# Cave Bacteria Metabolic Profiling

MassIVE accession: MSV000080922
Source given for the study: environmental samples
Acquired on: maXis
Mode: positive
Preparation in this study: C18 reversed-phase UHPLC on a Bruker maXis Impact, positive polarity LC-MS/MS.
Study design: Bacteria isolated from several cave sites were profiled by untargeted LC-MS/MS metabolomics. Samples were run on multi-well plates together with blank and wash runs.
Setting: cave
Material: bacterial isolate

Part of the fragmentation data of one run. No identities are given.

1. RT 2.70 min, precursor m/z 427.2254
MZ:
110.074; 129.103; 130.052; 140.073; 147.079; 169.136; 181.099; 183.152; 185.098; 197.133; 211.150; 215.143; 216.146; 244.135
I(rel):
14; 11; 7; 15; 10; 14; 6; 15; 7; 13; 8; 100; 8; 22

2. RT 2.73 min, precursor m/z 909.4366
MZ:
169.136; 215.143; 216.146; 217.125; 229.158; 230.118; 244.133; 332.147; 338.141; 455.222; 456.224; 457.277; 571.315; 593.300
I(rel):
3; 100; 13; 4; 4; 14; 4; 3; 4; 29; 8; 3; 4; 3

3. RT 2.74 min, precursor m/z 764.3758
MZ:
196.064; 215.142; 217.136; 226.159; 244.169; 245.130; 245.171; 260.128; 277.089; 488.293; 521.213; 700.376; 701.376; 764.375
I(rel):
13; 14; 35; 10; 72; 10; 10; 12; 40; 35; 14; 30; 13; 100

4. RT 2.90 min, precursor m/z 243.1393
MZ:
84.047; 85.048; 86.099; 96.049; 103.056; 110.073; 112.079; 120.081; 129.106; 132.104; 152.112; 166.100; 197.131; 243.139
I(rel):
100; 15; 60; 7; 7; 13; 8; 7; 10; 21; 8; 7; 20; 7

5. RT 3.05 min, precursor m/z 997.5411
MZ:
314.181; 346.161; 446.228; 474.225; 475.227; 489.249; 524.324; 571.278; 604.316; 605.318; 656.373; 684.367; 685.371; 997.543
I(rel):
21; 7; 7; 46; 11; 11; 7; 8; 53; 10; 11; 59; 23; 100

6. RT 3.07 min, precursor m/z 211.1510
MZ:
86.099; 98.063; 99.065; 114.094; 138.132; 153.069; 154.078; 155.083; 155.159; 166.128; 183.156; 184.158; 194.122; 211.151
I(rel):
9; 32; 8; 19; 45; 22; 100; 13; 10; 10; 29; 7; 10; 51

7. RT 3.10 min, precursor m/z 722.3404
MZ:
203.123; 217.088; 226.126; 267.124; 295.120; 323.180; 328.176; 331.171; 341.192; 392.175; 428.227; 429.230; 430.231; 722.339
I(rel):
4; 4; 7; 10; 6; 7; 5; 16; 6; 8; 100; 21; 4; 6

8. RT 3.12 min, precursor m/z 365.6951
MZ:
110.075; 116.074; 120.085; 129.106; 130.092; 132.085; 136.081; 146.064; 155.085; 156.087; 176.112; 183.157; 188.078; 221.133
I(rel):
52; 22; 100; 66; 26; 25; 62; 36; 29; 29; 28; 25; 47; 24

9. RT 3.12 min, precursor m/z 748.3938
MZ:
217.141; 226.125; 226.163; 233.103; 244.174; 245.137; 245.176; 261.099; 284.134; 358.154; 472.255; 488.302; 489.306; 748.393
I(rel):
23; 8; 12; 12; 100; 11; 12; 20; 8; 8; 12; 30; 8; 62

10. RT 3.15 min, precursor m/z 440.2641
MZ:
84.084; 110.074; 120.085; 129.107; 147.081; 185.171; 197.135; 211.151; 215.146; 217.127; 244.137; 244.174; 334.183; 417.220
I(rel):
39; 45; 50; 50; 54; 59; 37; 100; 37; 65; 83; 36; 40; 34

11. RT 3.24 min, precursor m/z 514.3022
MZ:
86.099; 110.075; 129.106; 159.081; 169.138; 183.154; 187.077; 201.130; 213.128; 215.144; 229.124; 229.162; 230.164; 328.233
I(rel):
2; 2; 4; 11; 2; 6; 14; 2; 2; 2; 3; 100; 12; 2

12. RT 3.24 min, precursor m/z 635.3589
MZ:
183.154; 196.067; 199.114; 211.150; 217.128; 218.130; 229.161; 245.135; 277.093; 296.168; 314.181; 315.183; 360.201; 419.240
I(rel):
5; 6; 5; 7; 40; 5; 5; 12; 6; 8; 100; 19; 6; 6

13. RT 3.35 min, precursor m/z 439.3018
MZ:
86.099; 98.063; 126.058; 167.122; 167.158; 183.154; 184.156; 195.118; 211.149; 229.161; 230.163; 326.215; 327.218; 439.300
I(rel):
5; 7; 7; 2; 2; 18; 2; 3; 12; 100; 12; 65; 11; 2

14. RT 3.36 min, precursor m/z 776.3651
MZ:
136.079; 197.133; 203.107; 204.111; 225.128; 229.159; 245.120; 340.158; 341.160; 343.206; 383.201; 411.196; 440.260; 574.261
I(rel):
20; 10; 100; 14; 18; 23; 27; 43; 12; 12; 25; 53; 12; 11

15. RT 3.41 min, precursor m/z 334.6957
MZ:
86.100; 120.085; 125.076; 139.093; 141.107; 156.107; 167.088; 184.113; 195.083; 201.131; 212.110; 229.163; 239.147; 309.155
I(rel):
28; 15; 25; 11; 28; 48; 53; 28; 26; 100; 39; 34; 18; 20

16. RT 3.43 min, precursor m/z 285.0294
MZ:
86.098; 92.052; 108.048; 109.050; 110.075; 120.057; 120.084; 129.105; 130.023; 130.067; 156.017; 178.142; 223.163; 251.153
I(rel):
6; 64; 100; 13; 30; 5; 14; 8; 17; 15; 48; 13; 11; 7

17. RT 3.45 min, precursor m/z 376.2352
MZ:
86.100; 110.074; 120.085; 121.088; 169.140; 171.153; 183.154; 185.171; 199.150; 217.141; 229.162; 230.166; 244.136; 245.135
I(rel):
9; 6; 57; 6; 6; 5; 13; 9; 5; 11; 100; 9; 10; 5

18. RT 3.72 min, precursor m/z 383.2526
MZ:
86.099; 110.073; 120.084; 147.080; 169.135; 171.115; 185.169; 199.112; 211.148; 213.162; 217.137; 218.140; 227.107; 244.133
I(rel):
57; 67; 72; 54; 71; 46; 95; 49; 50; 56; 100; 69; 75; 79

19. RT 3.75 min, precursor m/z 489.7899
MZ:
86.098; 173.132; 183.152; 198.127; 226.122; 227.124; 229.158; 230.162; 243.113; 326.211; 340.166; 341.168; 425.256; 453.252
I(rel):
12; 46; 10; 15; 56; 9; 100; 12; 14; 46; 58; 14; 13; 28

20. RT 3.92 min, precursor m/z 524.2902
MZ:
110.074; 129.105; 171.154; 183.153; 197.133; 199.147; 223.160; 226.124; 229.160; 251.155; 376.693; 425.219; 425.723; 461.296
I(rel):
78; 29; 85; 77; 28; 33; 51; 27; 100; 60; 33; 61; 44; 44

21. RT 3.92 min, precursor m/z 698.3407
MZ:
171.081; 183.155; 189.093; 211.150; 212.107; 217.087; 217.136; 229.160; 230.164; 288.125; 428.223; 462.244; 534.232; 554.781
I(rel):
14; 14; 14; 9; 9; 48; 9; 100; 11; 9; 9; 13; 10; 9

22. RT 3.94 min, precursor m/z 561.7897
MZ:
110.072; 116.074; 120.081; 136.077; 137.080; 183.152; 217.136; 218.142; 230.116; 235.147; 236.148; 245.130; 263.142; 527.300
I(rel):
8; 8; 13; 100; 9; 13; 51; 11; 23; 48; 11; 17; 22; 9

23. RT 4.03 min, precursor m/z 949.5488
MZ:
116.070; 213.124; 214.126; 217.132; 229.156; 340.162; 360.191; 440.251; 441.256; 453.245; 638.352; 653.363; 684.371; 947.518
I(rel):
6; 100; 12; 5; 6; 7; 5; 18; 5; 8; 6; 11; 5; 6

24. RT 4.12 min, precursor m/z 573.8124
MZ:
120.080; 171.149; 172.152; 199.144; 217.134; 229.154; 245.128; 425.208; 426.218; 426.717; 474.744; 475.245; 475.745; 508.243
I(rel):
9; 70; 10; 24; 25; 9; 13; 13; 45; 16; 100; 60; 17; 9

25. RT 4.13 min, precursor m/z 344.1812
MZ:
84.081; 101.075; 110.072; 122.071; 129.101; 147.062; 162.104; 172.072; 178.133; 183.055; 221.154; 223.155; 275.156; 326.678
I(rel):
27; 36; 100; 24; 23; 25; 23; 23; 48; 22; 25; 35; 23; 27

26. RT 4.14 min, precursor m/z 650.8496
MZ:
155.082; 173.128; 183.149; 201.124; 213.087; 217.134; 229.154; 230.114; 231.117; 245.128; 300.192; 337.223; 365.218; 594.323
I(rel):
18; 24; 22; 43; 18; 13; 13; 100; 11; 15; 21; 28; 24; 12

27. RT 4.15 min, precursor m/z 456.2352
MZ:
110.070; 119.049; 120.081; 129.102; 136.076; 137.080; 217.135; 223.153; 229.153; 235.144; 292.128; 405.213; 439.195; 440.200
I(rel):
11; 7; 8; 6; 100; 8; 7; 6; 12; 28; 14; 10; 15; 8

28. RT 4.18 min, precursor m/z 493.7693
MZ:
116.071; 120.079; 136.075; 155.082; 183.148; 217.134; 229.155; 235.145; 245.127; 252.133; 263.139; 302.148; 337.223; 399.200
I(rel):
91; 30; 100; 77; 67; 96; 44; 45; 55; 38; 28; 30; 40; 44

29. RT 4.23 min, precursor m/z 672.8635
MZ:
169.134; 171.113; 197.130; 211.145; 215.139; 229.153; 244.130; 245.117; 263.141; 298.175; 326.205; 341.180; 360.193; 473.277
I(rel):
75; 45; 76; 47; 64; 100; 56; 77; 58; 91; 58; 52; 93; 97

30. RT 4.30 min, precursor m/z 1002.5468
MZ:
213.156; 229.150; 245.124; 286.170; 383.222; 384.225; 399.195; 408.184; 620.329; 627.338; 628.340; 790.398; 791.401; 1002.547
I(rel):
7; 26; 7; 7; 100; 20; 7; 6; 10; 42; 18; 13; 6; 38

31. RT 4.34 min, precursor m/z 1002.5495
MZ:
213.157; 217.130; 229.151; 286.170; 383.223; 384.225; 399.198; 408.186; 473.270; 620.332; 627.339; 628.340; 790.398; 1002.550
I(rel):
12; 9; 31; 9; 100; 24; 11; 10; 10; 13; 55; 15; 13; 39

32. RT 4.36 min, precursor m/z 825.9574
MZ:
197.128; 199.108; 227.102; 229.117; 230.113; 296.194; 331.160; 344.181; 345.183; 455.263; 583.321; 626.346; 707.407; 725.416
I(rel):
27; 23; 58; 21; 44; 29; 23; 100; 21; 18; 53; 16; 21; 30

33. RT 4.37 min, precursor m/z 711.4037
MZ:
199.107; 227.102; 229.118; 247.127; 296.196; 298.175; 342.179; 344.180; 345.184; 397.243; 455.263; 496.310; 583.321; 584.326
I(rel):
52; 77; 25; 13; 11; 27; 19; 100; 20; 30; 15; 27; 36; 12

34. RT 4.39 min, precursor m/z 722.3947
MZ:
126.055; 169.133; 171.111; 199.108; 217.131; 227.103; 229.155; 243.133; 244.130; 296.196; 298.176; 341.176; 397.246; 428.211
I(rel):
30; 44; 34; 60; 31; 37; 100; 32; 49; 40; 52; 39; 52; 35

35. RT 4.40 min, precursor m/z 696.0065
MZ:
120.081; 183.148; 195.113; 211.146; 212.140; 226.116; 245.117; 278.148; 323.171; 331.160; 377.217; 428.211; 429.214; 493.239
I(rel):
44; 20; 25; 21; 27; 30; 22; 27; 36; 41; 21; 100; 28; 22

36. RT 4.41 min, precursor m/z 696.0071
MZ:
120.081; 183.150; 195.114; 226.118; 245.115; 278.151; 296.159; 331.160; 342.180; 388.165; 413.161; 428.212; 429.215; 583.318
I(rel):
34; 20; 29; 29; 33; 23; 27; 29; 21; 25; 21; 100; 23; 20

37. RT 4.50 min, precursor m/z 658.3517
MZ:
120.077; 147.072; 183.143; 195.105; 197.120; 211.134; 217.126; 229.146; 244.119; 245.106; 246.111; 341.169; 342.168; 583.304
I(rel):
29; 23; 33; 22; 20; 23; 27; 27; 33; 100; 30; 41; 30; 27

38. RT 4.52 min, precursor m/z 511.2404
MZ:
110.068; 116.066; 129.096; 130.062; 136.072; 155.085; 183.145; 227.111; 228.114; 229.148; 255.105; 256.109; 283.098; 284.100
I(rel):
8; 5; 6; 10; 5; 5; 7; 100; 16; 17; 92; 16; 20; 5

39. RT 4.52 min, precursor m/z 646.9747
MZ:
110.069; 120.077; 226.112; 266.116; 278.141; 296.151; 323.159; 331.152; 332.155; 363.167; 395.214; 419.705; 428.200; 617.311
I(rel):
41; 56; 45; 32; 52; 50; 37; 57; 29; 48; 29; 29; 100; 30

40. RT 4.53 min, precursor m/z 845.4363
MZ:
169.128; 183.143; 226.111; 229.148; 230.106; 245.105; 340.152; 344.171; 453.232; 583.300; 638.329; 653.336; 827.416; 843.374
I(rel):
6; 8; 9; 9; 6; 39; 9; 8; 13; 8; 8; 7; 6; 100

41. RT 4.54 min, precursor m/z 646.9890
MZ:
110.069; 120.079; 155.091; 195.113; 226.116; 229.150; 235.115; 266.121; 315.147; 323.168; 331.156; 363.172; 419.714; 428.208
I(rel):
28; 54; 35; 29; 42; 27; 27; 44; 29; 38; 47; 40; 42; 100

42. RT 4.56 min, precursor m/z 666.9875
MZ:
120.078; 147.077; 183.147; 199.105; 211.142; 217.134; 229.153; 235.115; 244.126; 245.123; 296.157; 341.177; 342.180; 344.179
I(rel):
25; 20; 28; 26; 22; 21; 55; 23; 100; 30; 30; 86; 22; 22

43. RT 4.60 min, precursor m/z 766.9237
MZ:
169.134; 227.103; 245.127; 310.141; 342.183; 344.183; 381.213; 409.207; 455.265; 480.281; 508.276; 509.280; 583.325; 584.326
I(rel):
69; 65; 29; 39; 22; 89; 56; 100; 32; 33; 59; 31; 65; 30

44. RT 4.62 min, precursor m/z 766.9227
MZ:
169.135; 197.130; 199.108; 227.105; 229.118; 292.128; 310.141; 342.181; 344.182; 381.216; 409.209; 480.280; 508.279; 583.325
I(rel):
83; 37; 40; 55; 32; 38; 58; 46; 89; 75; 100; 30; 83; 63

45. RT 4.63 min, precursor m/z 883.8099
MZ:
173.129; 198.124; 199.108; 226.118; 227.104; 247.127; 326.204; 340.163; 341.163; 344.181; 425.250; 453.246; 454.248; 653.363
I(rel):
66; 30; 31; 93; 47; 27; 25; 99; 24; 100; 36; 57; 34; 27

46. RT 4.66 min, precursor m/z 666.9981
MZ:
110.070; 120.081; 147.077; 213.087; 229.157; 235.121; 244.130; 278.151; 285.101; 296.159; 341.182; 367.233; 391.170; 413.159
I(rel):
22; 39; 23; 16; 18; 20; 99; 24; 18; 30; 100; 18; 19; 18

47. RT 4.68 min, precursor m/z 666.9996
MZ:
110.072; 120.080; 147.077; 213.089; 229.154; 244.131; 278.150; 296.159; 326.165; 341.182; 388.167; 395.229; 455.215; 493.244
I(rel):
15; 30; 16; 23; 25; 88; 20; 19; 18; 100; 22; 15; 21; 17

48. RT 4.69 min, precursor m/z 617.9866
MZ:
86.099; 110.072; 120.081; 183.149; 229.155; 235.123; 244.130; 245.133; 278.151; 326.211; 341.182; 342.186; 363.178; 419.718
I(rel):
19; 25; 22; 20; 31; 22; 100; 26; 23; 18; 62; 25; 35; 23

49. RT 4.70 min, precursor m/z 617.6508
MZ:
110.073; 120.082; 129.106; 147.078; 229.153; 244.130; 249.100; 266.123; 278.151; 296.160; 341.182; 363.180; 395.227; 419.721
I(rel):
32; 44; 31; 54; 64; 100; 56; 57; 42; 36; 89; 44; 32; 33

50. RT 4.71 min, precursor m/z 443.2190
MZ:
84.084; 110.071; 111.092; 116.072; 120.081; 129.103; 155.093; 156.072; 168.114; 182.114; 266.161; 298.160; 299.157; 315.153
I(rel):
22; 100; 21; 58; 22; 18; 14; 20; 19; 29; 22; 13; 15; 17

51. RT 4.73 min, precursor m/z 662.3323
MZ:
120.080; 130.048; 147.075; 195.112; 235.119; 244.129; 245.131; 269.106; 278.148; 341.181; 342.184; 367.236; 397.166; 428.697
I(rel):
45; 19; 21; 13; 19; 88; 17; 37; 24; 100; 22; 17; 22; 13

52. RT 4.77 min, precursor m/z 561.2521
MZ:
110.071; 120.083; 183.147; 244.128; 263.143; 394.189; 394.694; 441.213; 441.715; 475.727; 476.228; 525.257; 525.760; 561.249
I(rel):
49; 36; 32; 33; 33; 31; 42; 63; 50; 37; 37; 62; 100; 90

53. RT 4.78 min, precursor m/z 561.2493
MZ:
129.102; 136.073; 175.115; 197.128; 199.107; 226.112; 229.155; 255.144; 381.189; 394.196; 441.215; 525.253; 525.763; 561.246
I(rel):
58; 37; 25; 26; 29; 25; 31; 26; 26; 30; 53; 36; 33; 100

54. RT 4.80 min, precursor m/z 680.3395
MZ:
102.057; 116.067; 120.081; 129.100; 136.075; 183.148; 199.105; 211.145; 226.119; 235.116; 244.126; 327.143; 341.179; 353.224
I(rel):
32; 29; 39; 33; 28; 100; 31; 55; 35; 36; 36; 88; 31; 52

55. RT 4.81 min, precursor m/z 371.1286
MZ:
84.079; 95.011; 96.015; 108.055; 110.070; 146.033; 201.079; 212.043; 214.094; 230.056; 231.120; 242.057; 257.060; 371.128
I(rel):
12; 100; 20; 12; 19; 51; 12; 15; 13; 17; 43; 16; 29; 70

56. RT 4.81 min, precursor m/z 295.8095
MZ:
93.046; 102.053; 107.086; 110.070; 116.069; 120.078; 178.123; 184.106; 187.130; 195.103; 195.145; 221.133; 247.113; 248.149
I(rel):
10; 14; 12; 100; 17; 15; 12; 11; 16; 14; 14; 13; 11; 26

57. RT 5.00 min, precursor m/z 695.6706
MZ:
120.080; 195.113; 278.147; 296.161; 298.171; 323.170; 331.162; 349.159; 363.174; 388.164; 395.225; 428.211; 429.215; 493.238
I(rel):
48; 31; 44; 24; 25; 32; 64; 25; 25; 41; 30; 100; 35; 40

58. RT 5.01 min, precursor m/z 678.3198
MZ:
116.069; 183.148; 211.143; 212.147; 229.152; 235.120; 258.049; 325.127; 326.130; 326.207; 327.205; 353.122; 354.126; 450.173
I(rel):
12; 53; 53; 11; 15; 14; 11; 100; 20; 14; 15; 68; 16; 12

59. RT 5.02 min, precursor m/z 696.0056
MZ:
120.080; 181.096; 195.113; 217.081; 226.118; 278.148; 296.158; 323.172; 331.161; 349.162; 367.229; 377.216; 428.212; 429.213
I(rel):
42; 18; 29; 17; 26; 27; 25; 20; 42; 19; 17; 19; 100; 43

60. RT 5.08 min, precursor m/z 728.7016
MZ:
101.072; 120.080; 183.149; 212.146; 226.121; 295.180; 333.179; 339.205; 410.204; 428.215; 430.227; 493.262; 493.742; 527.286
I(rel):
28; 31; 34; 37; 54; 26; 27; 32; 30; 27; 27; 32; 27; 100

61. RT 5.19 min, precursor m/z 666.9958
MZ:
110.070; 120.081; 147.077; 195.111; 217.126; 229.153; 244.126; 245.128; 341.183; 342.186; 349.219; 388.167; 479.241; 526.266
I(rel):
20; 33; 20; 38; 23; 29; 63; 38; 100; 46; 23; 32; 19; 32

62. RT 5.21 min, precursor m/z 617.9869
MZ:
110.071; 120.080; 147.077; 155.095; 235.119; 244.129; 245.129; 266.125; 278.148; 296.158; 341.182; 363.179; 419.721; 468.245
I(rel):
26; 21; 21; 14; 21; 100; 13; 17; 26; 15; 59; 27; 14; 13

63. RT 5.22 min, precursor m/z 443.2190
MZ:
110.071; 116.072; 155.090; 172.101; 182.111; 186.135; 227.095; 233.190; 248.150; 249.136; 254.148; 264.933; 377.189; 395.202
I(rel):
100; 53; 14; 20; 30; 15; 16; 27; 14; 16; 15; 17; 15; 19

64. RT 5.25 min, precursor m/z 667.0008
MZ:
110.070; 116.073; 120.080; 147.077; 235.122; 244.130; 285.104; 341.184; 342.182; 388.169; 397.173; 479.243; 493.243; 526.270
I(rel):
22; 22; 28; 27; 26; 67; 26; 100; 32; 26; 21; 34; 32; 25

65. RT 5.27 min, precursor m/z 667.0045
MZ:
120.082; 147.079; 183.152; 195.119; 211.142; 221.106; 235.122; 244.132; 278.149; 332.655; 341.182; 342.199; 367.235; 485.238
I(rel):
30; 63; 39; 26; 26; 41; 23; 79; 32; 22; 100; 22; 23; 19

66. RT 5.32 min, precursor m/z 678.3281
MZ:
116.072; 183.150; 184.152; 211.145; 229.154; 240.042; 258.052; 325.131; 326.134; 326.208; 353.126; 354.129; 419.721; 450.178
I(rel):
13; 87; 10; 89; 12; 10; 40; 100; 20; 38; 53; 20; 10; 11

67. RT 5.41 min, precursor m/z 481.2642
MZ:
109.099; 112.090; 116.070; 117.073; 130.102; 172.098; 183.161; 188.073; 212.150; 266.131; 295.175; 318.975; 399.299; 481.264
I(rel):
11; 11; 13; 12; 15; 13; 11; 16; 11; 12; 11; 11; 11; 100

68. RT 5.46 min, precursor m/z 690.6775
MZ:
120.082; 195.112; 217.083; 226.118; 235.119; 269.109; 278.146; 331.163; 363.178; 380.169; 428.218; 428.690; 429.219; 485.238
I(rel):
46; 39; 40; 40; 50; 36; 42; 65; 41; 32; 100; 38; 35; 46

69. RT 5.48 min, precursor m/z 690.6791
MZ:
110.074; 195.113; 216.102; 226.121; 229.157; 269.108; 323.172; 331.160; 363.179; 395.226; 428.218; 429.218; 673.338; 682.346
I(rel):
46; 75; 42; 74; 39; 37; 44; 100; 33; 34; 81; 47; 43; 39

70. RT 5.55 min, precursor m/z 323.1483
MZ:
82.072; 87.076; 97.992; 105.071; 121.093; 164.095; 167.063; 208.114; 213.065; 247.128; 280.148; 281.154; 300.130; 323.149
I(rel):
20; 18; 23; 33; 18; 18; 25; 18; 22; 19; 30; 21; 18; 100

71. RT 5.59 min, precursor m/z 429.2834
MZ:
84.081; 110.070; 130.048; 133.064; 151.094; 152.070; 187.147; 235.076; 235.119; 309.130; 310.106; 369.215; 387.235; 429.283
I(rel):
6; 9; 6; 10; 5; 5; 5; 5; 7; 5; 5; 5; 9; 100

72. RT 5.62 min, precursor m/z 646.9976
MZ:
110.072; 195.115; 199.107; 212.139; 226.120; 266.125; 278.152; 296.158; 323.171; 331.162; 363.183; 419.720; 428.216; 429.217
I(rel):
50; 36; 39; 39; 65; 66; 32; 31; 77; 69; 48; 35; 100; 38

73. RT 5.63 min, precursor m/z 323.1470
MZ:
82.075; 86.098; 110.073; 155.041; 156.117; 162.056; 163.034; 178.064; 215.076; 251.124; 252.123; 253.031; 285.122; 323.146
I(rel):
8; 9; 12; 8; 8; 9; 8; 8; 9; 24; 12; 11; 10; 100

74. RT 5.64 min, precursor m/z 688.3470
MZ:
183.149; 211.143; 212.142; 268.077; 323.169; 326.206; 331.162; 335.150; 336.154; 363.145; 364.149; 428.214; 460.202; 485.237
I(rel):
47; 35; 19; 19; 13; 23; 23; 100; 17; 45; 16; 16; 16; 14

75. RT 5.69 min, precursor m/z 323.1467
MZ:
92.059; 107.088; 109.080; 121.086; 122.999; 163.118; 176.119; 203.065; 209.078; 233.080; 251.126; 284.135; 287.146; 323.144
I(rel):
10; 15; 12; 10; 10; 13; 9; 9; 11; 10; 39; 10; 10; 100

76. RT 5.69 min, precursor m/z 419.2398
MZ:
103.060; 110.072; 116.070; 129.101; 144.066; 147.113; 155.092; 156.077; 199.108; 313.216; 331.214; 337.290; 377.028; 419.239
I(rel):
15; 14; 17; 17; 18; 15; 19; 23; 15; 17; 18; 14; 16; 100

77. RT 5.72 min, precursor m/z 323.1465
MZ:
113.058; 128.971; 181.124; 197.082; 212.140; 217.118; 235.081; 251.125; 260.952; 279.043; 289.103; 294.129; 321.069; 323.145
I(rel):
12; 13; 11; 12; 24; 13; 15; 38; 13; 12; 13; 11; 12; 100

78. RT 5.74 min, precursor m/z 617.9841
MZ:
101.069; 104.055; 110.070; 120.080; 130.048; 235.122; 244.128; 266.124; 278.149; 341.180; 342.180; 395.228; 468.240; 500.229
I(rel):
20; 20; 23; 31; 19; 21; 100; 27; 26; 78; 23; 18; 19; 33

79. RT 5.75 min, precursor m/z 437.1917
MZ:
84.044; 84.082; 101.063; 122.061; 174.104; 201.163; 211.150; 268.145; 277.162; 293.104; 322.163; 378.229; 406.219; 437.196
I(rel):
33; 35; 38; 35; 32; 31; 44; 30; 37; 30; 31; 38; 41; 100

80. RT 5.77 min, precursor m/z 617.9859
MZ:
110.072; 120.079; 147.077; 235.121; 244.129; 245.134; 278.147; 296.156; 341.182; 342.185; 363.179; 364.173; 419.719; 468.248
I(rel):
21; 31; 25; 18; 100; 19; 22; 19; 48; 17; 26; 15; 18; 17

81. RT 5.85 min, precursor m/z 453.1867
MZ:
84.081; 86.098; 87.043; 131.087; 144.098; 152.061; 155.091; 190.988; 234.153; 280.148; 312.075; 320.076; 451.220; 453.187
I(rel):
10; 9; 10; 10; 9; 9; 16; 9; 11; 11; 10; 9; 20; 100

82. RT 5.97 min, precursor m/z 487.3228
MZ:
105.030; 110.075; 116.987; 132.084; 213.124; 225.083; 245.057; 269.078; 298.200; 319.077; 350.200; 436.079; 445.277; 487.323
I(rel):
3; 5; 3; 3; 3; 3; 3; 3; 3; 5; 5; 3; 8; 100

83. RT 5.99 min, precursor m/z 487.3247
MZ:
91.043; 109.080; 109.945; 110.075; 119.093; 165.035; 172.098; 187.107; 268.123; 287.095; 306.910; 431.225; 445.275; 487.324
I(rel):
5; 6; 6; 11; 6; 6; 9; 6; 6; 6; 6; 7; 20; 100

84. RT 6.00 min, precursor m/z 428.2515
MZ:
84.080; 90.981; 109.105; 119.087; 135.078; 159.011; 197.999; 204.095; 249.065; 249.111; 262.191; 344.195; 368.232; 428.251
I(rel):
12; 15; 11; 20; 22; 13; 10; 12; 11; 12; 26; 11; 15; 100

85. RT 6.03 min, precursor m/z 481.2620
MZ:
119.086; 120.086; 129.102; 146.035; 157.129; 192.987; 242.193; 251.148; 254.097; 265.176; 285.135; 312.114; 479.242; 481.262
I(rel):
6; 6; 9; 8; 6; 6; 7; 7; 14; 12; 7; 6; 7; 100

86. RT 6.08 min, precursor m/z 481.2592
MZ:
110.089; 113.068; 128.986; 138.056; 141.073; 172.094; 186.118; 207.047; 249.120; 285.128; 311.078; 352.050; 387.728; 481.260
I(rel):
9; 9; 9; 9; 11; 18; 22; 9; 11; 12; 12; 9; 10; 100

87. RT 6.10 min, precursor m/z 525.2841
MZ:
110.070; 141.073; 156.082; 159.088; 223.963; 266.129; 267.133; 290.049; 319.020; 323.302; 432.074; 459.997; 477.812; 525.288
I(rel):
9; 9; 9; 9; 9; 23; 17; 9; 9; 8; 9; 9; 10; 100

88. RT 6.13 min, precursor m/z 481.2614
MZ:
87.048; 96.861; 110.085; 128.117; 172.098; 181.098; 197.141; 239.097; 254.102; 285.177; 291.151; 397.227; 407.687; 481.260
I(rel):
8; 7; 8; 7; 20; 7; 7; 7; 11; 7; 10; 8; 7; 100

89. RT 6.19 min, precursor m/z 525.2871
MZ:
89.063; 120.080; 150.069; 187.148; 248.081; 271.126; 285.168; 295.037; 355.096; 365.906; 445.230; 453.667; 523.266; 525.286
I(rel):
9; 13; 8; 8; 8; 7; 10; 9; 7; 8; 8; 8; 8; 100

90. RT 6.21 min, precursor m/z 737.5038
MZ:
102.058; 123.052; 172.095; 229.119; 233.168; 340.107; 348.198; 387.209; 396.974; 437.195; 538.435; 572.785; 601.436; 737.500
I(rel):
9; 7; 11; 6; 6; 6; 10; 6; 6; 9; 6; 7; 6; 100

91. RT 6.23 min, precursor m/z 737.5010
MZ:
152.058; 159.004; 201.130; 207.039; 285.145; 320.221; 424.217; 438.170; 441.217; 503.049; 519.118; 603.241; 641.315; 737.500
I(rel):
14; 12; 12; 11; 13; 13; 13; 13; 13; 12; 13; 13; 12; 100
